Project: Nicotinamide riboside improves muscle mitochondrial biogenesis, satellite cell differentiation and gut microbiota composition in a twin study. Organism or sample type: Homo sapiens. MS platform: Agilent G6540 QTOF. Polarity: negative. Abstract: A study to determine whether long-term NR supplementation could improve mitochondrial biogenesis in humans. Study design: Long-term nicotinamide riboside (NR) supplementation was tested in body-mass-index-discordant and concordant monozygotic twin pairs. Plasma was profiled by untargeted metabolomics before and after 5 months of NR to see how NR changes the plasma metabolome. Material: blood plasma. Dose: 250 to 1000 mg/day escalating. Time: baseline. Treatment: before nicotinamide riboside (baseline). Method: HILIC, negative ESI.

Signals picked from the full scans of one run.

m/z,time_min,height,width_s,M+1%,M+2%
562.996,6.83,8.3e2,22,-,-
422.995,6.84,8.6e2,12,-,-
545.001,6.85,7.9e2,9,-,-
338.992,6.86,9.1e2,6,-,-
451.000,6.86,8.5e2,10,-,-
342.987,6.86,8.1e2,17,-,-
391.000,6.87,8.5e2,12,-,-
482.996,6.88,8.3e2,39,-,-
392.983,6.89,8.3e2,11,-,-
538.995,6.89,8.1e2,7,-,-
244.987,6.90,9.9e2,36,-,-
531.003,6.90,8.3e2,9,-,-
378.989,6.90,8.0e2,9,-,-
432.995,6.91,9.1e2,75,-,-
607.000,6.91,9.0e2,4,-,-
341.001,6.91,7.9e2,7,-,-
336.990,6.92,7.8e2,23,-,-
226.995,6.93,9.5e2,12,-,-
500.996,6.93,9.2e2,14,-,-
584.999,6.93,8.6e2,21,-,-
318.989,6.93,8.5e2,3,-,-
625.007,6.93,8.0e2,9,-,-
376.988,6.94,1.0e3,40,-,-
382.996,6.95,8.1e2,30,-,-
394.994,6.95,8.0e2,7,-,-
867.013,6.95,7.7e2,6,-,-
456.994,6.96,8.3e2,16,-,-
290.992,6.96,8.2e2,6,-,-
522.997,6.96,8.2e2,15,-,-
506.997,6.97,8.8e2,27,-,-
694.998,6.97,8.8e2,10,-,-
580.996,6.97,7.7e2,13,-,-
294.986,6.98,8.2e2,4,-,-
454.997,6.98,8.1e2,6,-,-
400.990,6.99,8.6e2,6,-,-
480.994,6.99,8.0e2,8,-,-
561.002,6.99,7.9e2,6,-,-
352.992,6.99,7.8e2,7,-,-
434.997,7.00,9.6e2,10,-,-
423.001,7.00,8.0e2,12,-,-
296.996,7.00,7.7e2,12,-,-
306.998,7.01,9.6e2,19,-,-
490.995,7.01,9.4e2,56,-,-
637.001,7.01,8.3e2,32,-,-
536.998,7.01,8.2e2,23,-,-
318.987,7.02,9.4e2,9,-,-
480.998,7.03,1.0e3,15,-,-
596.999,7.03,8.2e2,6,-,-
410.995,7.03,7.7e2,2,-,-
568.994,7.04,8.6e2,6,-,-
602.993,7.04,8.0e2,17,-,-
259.000,7.05,8.6e2,18,-,-
566.997,7.07,9.2e2,40,-,-
473.003,7.07,8.6e2,4,-,-
350.993,7.08,9.6e2,12,-,-
598.997,7.08,8.3e2,17,-,-
228.992,7.09,8.8e2,21,-,-
648.999,7.09,8.4e2,22,-,-
528.995,7.09,7.9e2,16,-,-
226.992,7.10,8.0e2,15,-,-
310.993,7.10,7.7e2,9,-,-
173.105,7.12,1.2e3,2,-,-
437.001,7.12,8.1e2,20,-,-
516.994,7.12,7.9e2,7,-,-
474.995,7.13,8.3e2,23,-,-
412.987,7.14,8.0e2,6,-,-
376.994,7.15,8.4e2,9,-,-
268.989,7.16,8.9e2,4,-,-
420.993,7.17,7.8e2,26,-,-
344.991,7.18,8.1e2,18,-,-
463.001,7.18,8.0e2,13,-,-
294.987,7.19,8.3e2,9,-,-
488.995,7.20,9.1e2,46,-,-
374.988,7.21,9.6e2,10,-,-
768.997,7.21,8.6e2,7,-,-
368.994,7.23,8.4e2,14,-,-
448.994,7.23,8.3e2,11,-,-
582.997,7.23,8.3e2,7,-,-
192.990,7.23,7.8e2,36,-,-
455.005,7.23,7.7e2,6,-,-
312.992,7.23,7.7e2,8,-,-
597.000,7.24,8.3e2,29,-,-
456.994,7.25,1.2e3,10,-,-
314.990,7.25,9.5e2,62,-,-
296.999,7.25,9.3e2,6,-,-
262.995,7.25,8.2e2,6,-,-
422.998,7.25,8.2e2,13,-,-
795.009,7.25,7.9e2,5,-,-
356.993,7.26,1.1e3,7,-,-
436.992,7.26,7.7e2,6,-,-
617.003,7.26,7.7e2,39,-,-
684.993,7.27,9.2e2,2,-,-
499.002,7.27,8.7e2,20,-,-
546.997,7.27,8.4e2,13,-,-
470.998,7.27,8.3e2,20,-,-
256.987,7.27,8.2e2,18,-,-
645.002,7.28,8.4e2,7,-,-
382.996,7.28,7.9e2,7,-,-
416.996,7.29,1.0e3,13,-,-
510.994,7.29,8.5e2,4,-,-
